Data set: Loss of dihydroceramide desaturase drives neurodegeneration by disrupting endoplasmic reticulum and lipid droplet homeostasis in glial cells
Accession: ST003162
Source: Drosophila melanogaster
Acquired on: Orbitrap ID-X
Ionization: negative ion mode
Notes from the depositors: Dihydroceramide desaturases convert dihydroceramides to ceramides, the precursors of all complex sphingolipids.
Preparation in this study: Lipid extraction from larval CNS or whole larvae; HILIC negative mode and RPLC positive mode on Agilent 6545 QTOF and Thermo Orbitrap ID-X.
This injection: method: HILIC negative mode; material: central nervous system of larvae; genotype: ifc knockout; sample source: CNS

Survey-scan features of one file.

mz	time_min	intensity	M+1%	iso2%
173.494	1.04	3.9e5	-	-
356.280	1.04	3.8e5	-	-
311.296	1.04	3.6e5	24	-
70.816	1.04	3.6e5	-	-
329.270	1.04	3.4e5	34	-
689.560	1.04	3.4e5	37	-
297.243	1.04	3.2e5	-	-
686.476	1.04	2.9e5	55	-
740.523	1.04	2.8e5	-	-
413.197	1.04	2.1e5	-	-
91.022	1.04	2.0e5	-	-
375.275	1.04	2.0e5	-	-
214.145	1.04	1.9e5	-	-
402.294	1.04	1.8e5	-	-
702.545	1.04	1.8e5	45	-
371.280	1.04	1.8e5	-	-
166.054	1.04	1.8e5	-	-
443.248	1.04	1.7e5	-	-
347.280	1.04	1.5e5	-	-
728.560	1.04	1.4e5	-	-
389.291	1.04	1.4e5	-	-
314.078	1.04	1.4e5	-	-
135.945	1.04	1.4e5	-	-
157.087	1.04	1.3e5	-	-
326.270	1.04	1.3e5	-	-
211.018	1.04	1.3e5	-	-
112.985	1.04	1.2e5	-	-
299.026	1.04	1.2e5	-	-
336.327	1.04	1.1e5	-	-
185.082	1.04	1.0e5	-	-
173.495	1.04	1.0e5	-	-
240.059	1.04	9.4e4	-	-
297.047	1.04	9.3e4	-	-
227.092	1.04	9.0e4	-	-
233.155	1.04	8.5e4	-	-
126.905	1.04	8.4e4	-	-
325.184	1.04	8.4e4	-	-
395.244	1.04	8.0e4	-	-
83.025	1.04	8.0e4	-	-
591.393	1.04	7.5e4	-	-
